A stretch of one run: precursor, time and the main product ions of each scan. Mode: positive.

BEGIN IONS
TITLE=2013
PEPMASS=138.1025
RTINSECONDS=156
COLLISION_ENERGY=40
119.1605 160
138.1023 999
END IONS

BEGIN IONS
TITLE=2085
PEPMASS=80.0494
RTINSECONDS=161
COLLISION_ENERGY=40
80.0494 999
END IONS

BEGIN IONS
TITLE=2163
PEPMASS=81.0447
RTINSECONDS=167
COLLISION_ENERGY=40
53.0387 119
54.0340 999
65.9938 70
79.0541 389
81.0446 882
END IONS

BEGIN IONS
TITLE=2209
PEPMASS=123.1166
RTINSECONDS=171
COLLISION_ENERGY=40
78.0336 107
80.0494 999
96.0444 189
106.0287 73
END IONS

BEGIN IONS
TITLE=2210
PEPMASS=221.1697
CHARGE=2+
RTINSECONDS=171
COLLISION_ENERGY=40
57.0701 133
58.0653 705
72.0807 145
81.0698 390
84.0807 212
85.0645 122
95.0854 131
102.0913 999
123.1167 659
140.1435 143
148.1118 342
171.1248 282
176.1075 241
206.1625 200
221.1697 805
258.1699 737
302.1962 195
380.2774 195
END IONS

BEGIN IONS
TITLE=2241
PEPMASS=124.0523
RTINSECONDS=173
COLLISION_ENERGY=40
81.0527 999
83.0602 935
107.0606 205
END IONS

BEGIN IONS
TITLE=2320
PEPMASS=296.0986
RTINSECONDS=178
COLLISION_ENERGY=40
136.0617 999
296.0982 245
END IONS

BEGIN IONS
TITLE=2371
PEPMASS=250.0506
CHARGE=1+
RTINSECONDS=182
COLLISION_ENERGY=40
136.0616 999
160.9668 95
250.0510 264
END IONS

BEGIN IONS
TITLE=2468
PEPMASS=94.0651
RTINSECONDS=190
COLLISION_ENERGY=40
94.0650 999
END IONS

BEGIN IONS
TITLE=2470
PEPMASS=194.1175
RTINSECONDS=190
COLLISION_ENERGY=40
56.0496 33
59.0492 35
71.0728 157
72.0807 999
123.0108 502
135.0441 57
147.0800 48
194.1173 103
END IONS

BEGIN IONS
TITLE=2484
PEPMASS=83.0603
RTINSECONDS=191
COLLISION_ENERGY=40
55.0545 258
83.0603 999
END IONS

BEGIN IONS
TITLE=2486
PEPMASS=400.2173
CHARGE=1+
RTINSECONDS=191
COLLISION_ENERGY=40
193.1337 539
201.0755 444
219.0845 350
337.1478 999
END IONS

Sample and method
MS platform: Thermo Q Exactive HF-X Orbitrap
Sample: run type: pooled QC; method: data-dependent MS/MS, positive mode; material: Brain; chromatography: HILIC; SeQuant ZIC- pHILIC (150 x 2.1mm,5um)
Dataset: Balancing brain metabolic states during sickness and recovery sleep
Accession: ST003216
